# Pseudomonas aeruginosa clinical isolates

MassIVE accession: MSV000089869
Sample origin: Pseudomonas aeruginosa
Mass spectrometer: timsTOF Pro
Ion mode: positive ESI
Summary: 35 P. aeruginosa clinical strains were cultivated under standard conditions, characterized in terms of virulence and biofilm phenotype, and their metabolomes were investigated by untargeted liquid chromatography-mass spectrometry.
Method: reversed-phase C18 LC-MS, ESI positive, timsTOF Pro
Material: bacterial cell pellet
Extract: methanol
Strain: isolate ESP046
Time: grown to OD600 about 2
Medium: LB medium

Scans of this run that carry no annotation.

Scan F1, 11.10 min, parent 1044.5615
70.064[321] 72.079[89] 101.073[61] 120.082[82] 197.129[63]
199.107[60] 209.092[75] 212.138[59] 217.133[55] 245.113[1000]
246.117[140] 280.202[82] 342.180[169] 355.163[56] 373.171[133]
441.253[57] 455.265[189] 555.325[56] 583.321[352] 584.323[62]
594.320[93] 620.346[59] 638.348[188] 827.420[467] 828.434[138]
829.421[79] 834.463[58] 835.468[73] 866.449[130] 922.016[90]
922.517[56] 923.024[71] 923.515[56] 933.523[72] 1032.596[127]
1044.563[838]

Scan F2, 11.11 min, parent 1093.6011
70.064[260] 120.080[172] 199.108[236] 209.093[106] 227.104[566]
229.119[104] 233.163[109] 245.111[292] 246.135[132] 326.169[106]
342.179[328] 344.182[1000] 409.247[104] 427.266[117] 454.235[121]
455.266[228] 472.244[147] 472.294[121] 486.270[125] 537.301[104]
554.335[130] 583.321[625] 584.323[166] 638.351[192] 639.358[168]
827.416[196] 865.470[136] 926.486[660] 927.489[459] 928.490[134]
934.520[121] 1025.555[166] 1026.559[117] 1032.594[140] 1033.593[181]
1093.603[836]

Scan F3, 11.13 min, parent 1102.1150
70.065[190] 197.131[108] 199.107[326] 200.139[160] 227.103[338]
229.119[147] 245.111[225] 245.131[126] 308.196[120] 342.181[210]
344.182[984] 345.184[87] 391.233[108] 393.251[98] 455.268[113]
472.238[111] 516.805[108] 583.323[339] 584.330[175] 638.347[298]
834.461[237] 867.474[126] 926.486[625] 927.487[433] 928.487[133]
933.533[118] 990.532[168] 1032.601[90] 1033.597[122] 1093.104[689]
1093.604[1000] 1094.100[489] 1094.607[252] 1095.105[90] 1095.607[116]
1100.574[92]

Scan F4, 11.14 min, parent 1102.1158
70.064[302] 101.071[107] 120.082[103] 199.107[215] 200.139[177]
211.141[98] 217.134[142] 227.103[417] 228.134[144] 230.120[104]
245.114[226] 325.186[112] 342.183[181] 344.182[815] 345.183[163]
455.269[244] 472.294[135] 537.303[111] 583.323[384] 584.325[203]
638.352[297] 926.490[484] 927.488[319] 928.497[126] 933.524[136]
934.532[144] 935.534[120] 991.032[175] 1032.590[262] 1033.598[115]
1093.100[1000] 1093.604[999] 1094.104[605] 1094.613[252] 1095.108[106]
1100.613[99]

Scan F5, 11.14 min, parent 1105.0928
70.066[64] 86.097[161] 101.072[59] 199.108[44] 200.139[158]
227.105[65] 228.135[127] 229.119[45] 245.112[46] 247.129[49]
308.196[160] 344.182[213] 355.166[43] 409.240[53] 455.264[58]
509.303[50] 537.302[85] 583.318[64] 698.384[48] 698.885[46]
804.956[63] 819.449[52] 819.950[46] 926.492[67] 933.501[44]
948.466[120] 949.477[59] 990.535[178] 991.031[200] 991.530[123]
992.041[85] 993.033[49] 1094.609[144] 1095.105[89] 1095.611[57]
1105.095[1000]

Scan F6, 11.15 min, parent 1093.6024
70.064[90] 72.080[57] 86.096[43] 199.108[142] 200.138[61]
227.103[287] 228.134[70] 229.119[119] 230.115[45] 245.127[48]
308.195[75] 342.181[123] 344.181[782] 345.185[106] 358.212[41]
409.245[59] 455.263[103] 472.240[50] 472.292[78] 537.303[62]
583.322[216] 584.326[63] 620.336[47] 638.348[179] 639.353[46]
834.466[63] 865.466[60] 926.486[430] 927.488[179] 928.492[63]
933.529[104] 1025.558[56] 1032.595[120] 1033.601[67] 1084.595[45]
1093.601[1000]

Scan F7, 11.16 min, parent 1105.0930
70.065[104] 183.148[51] 195.113[58] 199.106[75] 200.139[184]
201.143[52] 227.102[102] 228.139[80] 229.121[48] 245.129[58]
308.195[117] 325.185[48] 338.134[68] 344.181[211] 345.185[62]
409.244[103] 454.228[63] 638.351[57] 698.886[53] 741.429[49]
754.923[65] 763.432[56] 810.951[49] 818.954[142] 819.445[71]
819.951[94] 927.483[72] 928.490[58] 948.464[49] 990.530[186]
991.031[170] 991.537[112] 992.043[57] 1094.602[112] 1095.099[89]
1105.092[1000]

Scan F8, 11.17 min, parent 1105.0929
70.064[237] 86.096[76] 126.054[75] 195.112[102] 199.106[55]
200.139[392] 211.145[98] 227.102[135] 228.136[119] 247.129[56]
308.200[90] 309.199[54] 342.181[63] 344.182[288] 345.180[85]
409.241[102] 519.291[55] 583.326[99] 584.325[65] 638.347[63]
639.349[60] 754.924[70] 818.953[99] 819.451[205] 819.950[61]
926.486[53] 932.994[56] 948.465[92] 982.029[65] 990.533[173]
991.032[286] 991.530[195] 992.042[88] 1094.615[118] 1095.103[65]
1105.093[1000]

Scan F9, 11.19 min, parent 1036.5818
70.065[229] 98.059[90] 199.108[260] 211.145[90] 217.133[103]
227.102[322] 228.104[88] 229.116[90] 245.131[71] 247.129[114]
309.199[90] 326.171[88] 342.179[113] 344.181[1000] 345.188[116]
368.206[79] 455.264[117] 472.240[146] 472.293[78] 486.267[85]
522.327[139] 537.302[120] 555.334[70] 567.297[72] 583.322[204]
584.330[80] 638.348[99] 751.435[130] 752.431[71] 865.003[86]
926.484[397] 927.489[311] 928.494[83] 948.557[74] 1027.573[84]
1036.582[735]

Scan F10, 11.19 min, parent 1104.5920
199.108[78] 200.140[260] 227.102[107] 228.134[104] 230.115[66]
308.198[84] 325.185[38] 344.181[181] 345.185[57] 346.188[41]
409.243[55] 455.263[36] 537.303[60] 583.324[72] 586.332[44]
610.358[36] 638.346[59] 639.353[37] 818.946[103] 819.452[67]
926.477[43] 927.491[55] 933.000[40] 948.465[56] 949.474[46]
982.526[46] 990.531[119] 991.032[158] 991.532[86] 992.032[57]
992.533[35] 1032.591[40] 1094.105[137] 1094.604[104] 1095.108[80]
1104.595[1000]

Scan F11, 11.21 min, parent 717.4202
70.065[1000] 71.070[89] 84.042[79] 85.046[74] 86.096[277]
101.074[106] 102.054[82] 121.084[77] 126.053[240] 169.135[287]
170.059[113] 195.112[92] 197.127[208] 199.109[90] 208.106[92]
211.146[201] 216.086[82] 217.133[169] 227.102[222] 229.154[142]
245.131[108] 310.210[163] 311.212[105] 326.168[100] 326.212[76]
342.184[167] 344.181[807] 345.188[132] 409.278[126] 455.263[77]
473.272[134] 481.809[100] 482.314[77] 484.318[81] 508.353[242]
583.324[132]

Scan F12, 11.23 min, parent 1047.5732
70.065[179] 126.057[32] 167.116[36] 183.150[139] 184.153[36]
199.106[62] 211.145[48] 217.138[35] 227.103[67] 229.114[32]
247.130[35] 308.196[85] 342.181[33] 344.182[131] 391.232[31]
409.247[37] 455.265[37] 472.238[35] 584.331[34] 638.347[43]
651.389[31] 818.944[31] 819.449[39] 926.488[30] 927.484[66]
928.479[36] 948.466[45] 949.481[36] 990.529[72] 991.032[75]
991.531[36] 1037.085[104] 1037.587[168] 1038.088[81] 1038.578[40]
1047.574[1000]

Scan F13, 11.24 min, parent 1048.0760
70.065[198] 71.068[36] 86.095[92] 101.070[35] 126.056[68]
183.149[159] 195.113[56] 211.145[188] 227.103[135] 229.120[35]
294.185[37] 308.195[65] 342.182[50] 344.181[164] 472.237[46]
519.290[34] 527.800[42] 537.304[55] 583.322[35] 751.433[37]
754.923[58] 755.425[34] 804.950[36] 819.449[49] 926.481[48]
927.496[33] 928.490[37] 948.465[50] 982.026[56] 982.535[41]
990.530[50] 991.038[60] 991.530[58] 1037.581[91] 1038.080[112]
1048.073[1000]

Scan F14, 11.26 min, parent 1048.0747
70.064[332] 86.097[154] 98.060[44] 101.072[78] 126.056[61]
183.151[160] 195.114[62] 196.117[65] 211.144[209] 227.103[127]
228.110[50] 230.112[64] 308.196[127] 344.181[313] 345.186[82]
391.229[44] 409.243[78] 454.227[55] 455.263[60] 537.301[50]
620.341[42] 638.351[105] 698.378[67] 818.951[64] 819.453[69]
928.491[45] 948.470[87] 949.470[40] 990.532[101] 991.032[135]
991.540[77] 1037.587[65] 1038.091[120] 1038.586[75] 1039.092[49]
1048.074[1000]

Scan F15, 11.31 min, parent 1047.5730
70.064[137] 86.096[141] 183.149[68] 195.113[39] 199.106[43]
211.145[75] 227.104[74] 229.117[47] 247.128[59] 308.196[108]
342.186[39] 344.182[123] 345.185[41] 409.243[79] 522.329[29]
523.287[30] 527.794[29] 583.319[36] 620.339[36] 638.357[41]
751.424[41] 805.462[33] 818.948[37] 926.485[41] 927.491[37]
928.494[30] 929.494[33] 948.471[35] 990.538[44] 991.035[57]
991.538[30] 1037.083[147] 1037.587[179] 1038.087[97] 1038.600[40]
1047.574[1000]

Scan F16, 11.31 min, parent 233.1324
54.009[85] 55.016[83] 58.073[69] 65.039[118] 91.054[1000]
92.060[114] 103.054[248] 105.044[123] 105.070[433] 115.055[183]
117.071[219] 118.067[80] 130.065[107] 131.068[138] 141.071[65]
151.052[69] 155.085[127] 159.066[268] 160.070[71] 165.071[83]
172.076[121] 178.077[375] 189.070[183] 190.077[152] 191.085[393]
192.088[109] 202.078[462] 203.086[440] 204.091[237] 205.102[219]
205.115[112] 206.096[76] 215.087[179] 218.109[288] 231.121[89]
233.135[824]

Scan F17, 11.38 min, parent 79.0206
46.994[56] 61.010[83] 62.018[103] 63.997[1000] 79.021[569]

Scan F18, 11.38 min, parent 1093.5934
86.095[110] 199.109[153] 227.103[282] 229.119[315] 229.143[121]
245.132[159] 247.128[123] 342.183[175] 344.180[1000] 345.190[425]
410.145[126] 410.208[151] 454.227[134] 455.263[233] 486.273[192]
519.287[195] 556.328[129] 583.321[562] 584.325[137] 585.319[151]
614.361[112] 620.336[145] 621.400[118] 638.352[178] 639.345[170]
639.367[121] 866.450[153] 926.486[529] 927.486[721] 928.481[134]
933.522[175] 933.548[123] 980.293[115] 991.067[131] 1032.589[181]
1093.597[663]

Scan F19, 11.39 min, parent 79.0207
46.995[109] 62.018[166] 62.989[100] 63.997[1000] 79.021[331]

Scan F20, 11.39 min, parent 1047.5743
70.066[124] 74.059[106] 183.153[142] 195.114[98] 211.148[109]
242.103[96] 245.114[174] 247.132[98] 287.132[93] 295.173[93]
327.658[114] 337.190[114] 339.204[127] 344.183[259] 346.182[93]
410.251[104] 454.226[114] 465.294[93] 494.222[194] 512.239[117]
527.799[111] 537.308[148] 555.826[101] 576.289[104] 583.324[176]
584.325[98] 605.316[93] 638.343[142] 835.480[101] 927.484[96]
991.024[145] 1026.552[101] 1027.497[93] 1037.583[223] 1038.079[132]
1047.573[1000]

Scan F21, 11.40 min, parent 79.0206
61.010[121] 62.018[58] 63.997[1000] 79.021[448]

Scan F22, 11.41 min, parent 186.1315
61.010[1000] 62.009[125] 68.050[49] 75.026[140] 89.041[100]
92.050[62] 97.047[54] 99.027[46] 99.062[253] 116.052[41]
127.096[122] 135.086[53] 145.107[48]

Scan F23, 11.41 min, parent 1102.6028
70.065[273] 183.149[184] 199.111[188] 214.155[255] 217.133[299]
227.101[373] 228.104[181] 229.119[240] 230.110[162] 342.178[207]
344.180[605] 345.182[173] 358.200[196] 583.324[181] 584.324[251]
610.351[181] 620.341[244] 689.357[184] 765.407[266] 777.418[155]
819.453[170] 853.981[166] 865.464[162] 926.485[837] 927.484[273]
990.524[236] 991.026[199] 1000.475[159] 1032.598[236] 1054.047[159]
1093.595[1000] 1094.096[701] 1094.591[627] 1095.084[421] 1095.121[225]
1095.602[184]

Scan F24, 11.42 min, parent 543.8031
70.064[1000] 71.067[101] 86.099[61] 98.096[73] 116.071[868]
118.085[75] 120.056[183] 130.066[66] 134.999[66] 148.050[147]
148.074[79] 149.053[68] 156.087[90] 169.136[62] 172.038[59]
213.125[62] 225.122[64] 227.121[72] 229.067[70] 229.163[95]
230.161[70] 233.140[171] 237.086[77] 244.129[61] 283.107[62]
298.245[66] 321.214[72] 326.209[79] 343.190[62] 353.711[105]
367.213[64] 367.708[73] 386.182[77] 388.236[77] 429.254[106]
505.229[64]

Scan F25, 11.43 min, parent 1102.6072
102.053[187] 120.080[154] 199.106[296] 201.123[146] 213.125[165]
214.156[169] 217.135[214] 227.105[232] 253.134[154] 308.197[225]
309.195[154] 342.186[229] 344.182[686] 397.249[165] 409.251[161]
456.270[240] 486.272[176] 494.267[150] 523.293[172] 583.325[315]
639.372[172] 668.394[150] 926.485[352] 927.495[243] 929.498[232]
934.526[240] 990.526[431] 991.038[154] 1032.596[288] 1033.611[150]
1093.097[183] 1093.594[1000] 1094.094[464] 1094.597[498] 1095.097[476]
1095.603[217]

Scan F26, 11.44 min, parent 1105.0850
70.065[213] 126.092[68] 168.121[62] 199.106[175] 213.123[69]
214.117[81] 215.102[75] 228.105[64] 308.196[142] 344.183[133]
364.223[66] 399.241[68] 410.252[85] 455.265[78] 472.235[83]
492.284[64] 583.321[104] 584.325[99] 596.805[68] 633.837[69]
638.345[139] 640.352[71] 698.383[73] 733.414[66] 819.943[66]
848.444[73] 871.390[64] 933.516[73] 942.496[66] 991.027[120]
992.041[107] 1014.906[85] 1056.477[64] 1094.591[73] 1095.090[76]
1105.082[1000]

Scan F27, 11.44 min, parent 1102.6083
70.064[166] 199.108[220] 200.116[122] 227.102[665] 230.112[156]
247.129[261] 342.181[278] 344.181[641] 345.184[309] 453.177[149]
454.237[139] 455.268[193] 472.244[142] 525.350[159] 583.322[353]
639.342[136] 728.753[129] 763.943[156] 851.417[153] 866.451[149]
922.976[146] 926.492[356] 927.484[444] 933.492[132] 933.534[254]
941.506[197] 990.547[180] 1011.708[176] 1028.040[166] 1031.140[159]
1032.588[156] 1062.834[139] 1093.587[556] 1094.094[1000] 1094.596[319]
1095.099[322]

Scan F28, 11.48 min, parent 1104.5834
70.064[129] 73.088[154] 121.086[109] 129.106[109] 199.112[117]
201.125[234] 203.099[123] 245.113[209] 245.130[109] 344.180[160]
472.235[151] 473.249[106] 491.195[103] 528.796[109] 538.309[111]
555.335[117] 583.323[289] 602.332[131] 620.341[140] 638.348[146]
660.262[111] 818.949[254] 829.151[106] 926.487[131] 927.486[143]
936.544[103] 990.536[169] 991.037[146] 991.539[146] 1033.590[117]
1047.546[131] 1094.095[111] 1094.593[411] 1095.093[134] 1095.124[209]
1104.579[1000]

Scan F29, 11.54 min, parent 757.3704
70.065[1000] 86.096[78] 183.112[42] 199.106[41] 227.103[139]
229.153[45] 267.133[199] 268.142[53] 344.181[252] 345.182[81]
414.202[50]

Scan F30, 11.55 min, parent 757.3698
70.064[1000] 72.080[51] 199.108[124] 227.103[157] 267.134[227]
344.182[468] 345.186[138] 414.200[93] 511.258[44]

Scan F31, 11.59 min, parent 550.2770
67.014[60] 70.065[1000] 72.082[147] 120.085[56] 127.086[68]
142.124[60] 153.067[99] 154.160[61] 155.080[77] 164.057[68]
183.150[109] 195.113[68] 196.103[77] 216.053[75] 217.133[107]
218.122[65] 224.159[63] 227.138[135] 230.114[491] 231.117[147]
237.065[67] 245.116[73] 246.133[63] 253.136[75] 318.129[60]
337.223[176] 337.244[67] 359.159[205] 363.026[70] 365.221[75]
379.698[60] 381.071[58] 431.908[73] 446.265[82] 495.259[58]
529.282[84]

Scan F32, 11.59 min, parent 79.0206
46.994[54] 48.973[55] 61.010[81] 62.018[49] 62.990[115]
63.997[1000] 79.021[511]

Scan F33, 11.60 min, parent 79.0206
46.994[58] 61.010[131] 62.018[72] 62.989[53] 63.997[1000]
79.021[443]

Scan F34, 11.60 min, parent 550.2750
70.064[1000] 71.068[87] 86.097[55] 127.087[51] 133.062[74]
155.082[87] 229.155[68] 230.113[323] 337.224[149] 359.162[124]
365.221[64]

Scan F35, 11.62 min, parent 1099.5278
70.064[1000] 86.097[81] 120.083[48] 127.086[114] 130.087[47]
155.082[226] 166.121[48] 169.134[45] 183.149[254] 184.152[55]
213.088[57] 230.114[245] 240.129[42] 288.168[56] 344.185[45]
352.126[47] 365.216[221] 485.187[43] 532.288[41] 594.322[559]
595.327[208] 609.042[42] 659.388[44] 838.424[47] 870.421[62]
876.768[41] 882.468[45]

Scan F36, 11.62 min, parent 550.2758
70.065[1000] 71.068[89] 72.080[57] 86.095[70] 87.043[43]
155.083[71] 183.151[49] 230.113[521] 252.133[88] 337.225[148]
359.163[69] 365.217[106]

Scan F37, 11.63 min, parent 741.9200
70.064[1000] 72.080[131] 86.097[421] 126.055[286] 136.090[182]
142.104[147] 175.111[135] 183.148[385] 195.112[182] 213.119[182]
213.153[139] 228.107[198] 245.129[182] 270.064[143] 328.217[135]
331.130[155] 337.225[163] 344.183[714] 348.864[163] 426.074[147]
441.257[139] 457.294[147] 472.286[238] 475.745[139] 480.795[171]
511.335[131] 523.821[143] 524.315[131] 555.956[135] 609.813[135]
618.325[143] 666.685[143] 685.002[159] 693.630[135] 710.881[147]
735.262[135]

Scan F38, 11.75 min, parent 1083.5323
70.064[1000] 120.082[52] 125.072[43] 127.088[165] 128.083[42]
136.077[89] 137.075[47] 155.081[447] 167.082[64] 183.149[202]
187.108[246] 188.108[120] 204.137[42] 211.143[58] 213.087[576]
214.093[48] 217.131[87] 238.154[50] 240.171[60] 245.110[58]
245.130[60] 266.152[42] 267.147[60] 284.157[96] 287.142[44]
328.132[43] 441.214[48] 587.334[42] 609.341[73] 685.354[52]
839.422[92] 921.471[53] 991.122[44] 1055.541[62] 1083.535[454]

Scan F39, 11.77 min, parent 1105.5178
70.065[393] 72.078[102] 84.044[191] 136.074[166] 165.100[151]
169.131[112] 197.127[117] 247.123[102] 262.119[107] 273.140[122]
280.202[115] 306.148[107] 314.188[105] 316.197[105] 345.011[122]
359.203[156] 430.245[130] 450.160[128] 501.245[247] 502.257[130]
511.264[171] 527.292[181] 528.303[107] 556.625[107] 565.310[105]
603.325[204] 604.327[145] 655.320[153] 746.373[105] 769.440[128]
772.426[128] 865.446[176] 927.487[117] 943.347[102] 1033.534[151]
1105.518[1000]

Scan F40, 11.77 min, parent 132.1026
56.048[174] 60.986[104] 62.928[58] 72.042[116] 86.096[1000]
90.988[76] 91.018[137] 91.053[79] 105.043[113]
